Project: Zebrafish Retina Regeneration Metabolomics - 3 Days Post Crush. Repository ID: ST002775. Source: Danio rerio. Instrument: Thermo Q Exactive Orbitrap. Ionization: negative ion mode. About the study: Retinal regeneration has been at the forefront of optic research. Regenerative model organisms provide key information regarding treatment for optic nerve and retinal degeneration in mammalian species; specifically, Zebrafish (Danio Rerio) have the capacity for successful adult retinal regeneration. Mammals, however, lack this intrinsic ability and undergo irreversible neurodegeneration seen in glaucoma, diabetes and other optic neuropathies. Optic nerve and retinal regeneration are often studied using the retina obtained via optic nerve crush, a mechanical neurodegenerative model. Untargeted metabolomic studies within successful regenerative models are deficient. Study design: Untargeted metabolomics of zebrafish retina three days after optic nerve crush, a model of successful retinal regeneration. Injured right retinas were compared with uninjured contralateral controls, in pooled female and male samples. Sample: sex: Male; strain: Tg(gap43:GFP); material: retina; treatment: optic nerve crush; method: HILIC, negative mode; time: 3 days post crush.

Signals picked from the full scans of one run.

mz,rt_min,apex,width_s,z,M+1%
424.034,7.08,1.5e5,15,-,-
211.911,7.08,1.4e5,10,-,-
239.035,7.08,1.3e5,13,-,-
537.074,7.08,1.1e5,5,-,-
173.056,7.08,9.2e4,7,-,-
210.910,7.09,1.2e6,10,-,-
107.044,7.09,1.0e6,8,-,-
258.039,7.09,8.2e5,8,1,8
168.027,7.09,7.6e5,16,1,6
147.042,7.09,7.2e5,9,-,-
337.064,7.09,6.0e5,5,1,13
288.889,7.09,3.9e5,7,-,-
293.100,7.09,3.6e5,6,-,-
350.017,7.09,3.3e5,8,-,-
147.051,7.09,2.7e5,8,-,-
349.020,7.09,2.5e5,8,-,-
99.925,7.09,2.1e5,27,-,-
244.023,7.09,1.8e5,9,-,-
331.047,7.09,1.6e5,5,-,-
202.981,7.09,1.5e5,8,-,-
396.116,7.09,1.3e5,4,-,-
178.884,7.09,1.3e5,8,-,-
294.832,7.09,1.3e5,8,-,-
268.087,7.09,1.1e5,7,-,-
351.015,7.09,9.9e4,8,-,-
110.024,7.09,8.4e4,19,-,-
263.983,7.09,7.7e4,14,-,-
100.932,7.09,7.6e4,9,-,-
372.997,7.09,7.2e4,8,-,-
118.998,7.09,6.9e4,9,-,-
215.961,7.11,7.7e5,8,-,-
242.080,7.11,7.2e5,6,-,-
403.150,7.11,7.0e5,4,-,-
115.920,7.11,6.1e5,8,-,-
165.040,7.11,5.3e5,16,-,-
246.972,7.11,4.0e5,8,1,18
288.121,7.11,3.5e5,10,-,-
365.042,7.11,3.3e5,5,-,-
227.961,7.11,2.8e5,8,-,-
243.977,7.11,2.4e5,8,-,-
262.985,7.11,2.2e5,17,-,-
488.163,7.11,1.9e5,10,-,-
244.014,7.11,1.9e5,15,-,-
184.971,7.11,1.8e5,8,-,-
195.051,7.11,1.8e5,55,-,-
261.987,7.11,1.6e5,16,-,-
134.865,7.11,1.0e5,127,-,-
160.937,7.11,9.7e4,46,-,-
199.987,7.11,9.2e4,6,-,-
281.985,7.11,6.9e4,6,-,-
323.029,7.13,1.2e6,22,1,12
146.039,7.13,2.0e5,8,-,-
196.895,7.13,1.6e5,10,-,-
181.976,7.13,8.1e4,6,-,-
221.030,7.13,6.7e4,14,-,-
615.156,7.15,4.8e5,8,1,26
850.227,7.15,2.6e5,8,1,31
445.982,7.15,1.1e5,10,-,-
146.035,7.15,7.7e4,13,-,-
208.916,7.15,7.2e4,10,-,-
841.234,7.15,6.7e4,5,-,-
125.024,7.15,6.5e4,18,-,-
174.040,7.16,8.3e5,9,-,-
270.932,7.16,5.0e5,7,-,-
134.894,7.16,2.6e5,14,-,-
232.094,7.16,2.5e5,15,-,-
603.089,7.16,1.5e5,6,-,-
340.042,7.16,1.2e5,8,-,-
136.891,7.16,9.5e4,15,-,-
401.007,7.16,9.3e4,10,-,-
147.019,7.16,7.1e4,49,-,-
136.107,7.18,1.1e6,15,-,-
318.060,7.18,6.6e5,6,1,12
101.023,7.18,4.5e5,14,-,-
171.066,7.18,1.4e5,43,-,-
672.199,7.20,4.1e5,8,1,26
72.247,7.20,3.0e5,7,-,-
298.070,7.20,2.8e5,8,-,-
221.067,7.20,1.9e5,6,-,-
695.239,7.20,1.7e5,6,-,-
601.140,7.20,1.6e5,7,-,-
851.211,7.20,9.4e4,6,-,-
72.247,7.20,6.6e4,7,-,-
341.110,7.22,6.4e5,6,1,11
539.140,7.22,6.1e5,5,1,24
161.045,7.22,5.0e5,7,-,-
675.177,7.22,4.2e5,7,1,23
621.099,7.22,3.1e5,4,-,-
566.159,7.22,2.7e5,4,-,-
645.188,7.22,2.0e5,6,-,-
425.132,7.22,1.5e5,9,-,-
383.120,7.22,1.5e5,7,-,-
549.169,7.22,1.4e5,5,-,-
443.142,7.22,1.4e5,5,-,-
179.056,7.22,1.3e5,9,-,-
637.185,7.22,1.2e5,6,-,-
695.191,7.22,1.1e5,7,-,-
174.077,7.22,1.1e5,4,-,-
812.270,7.22,1.1e5,6,-,-
143.034,7.22,9.6e4,15,-,-
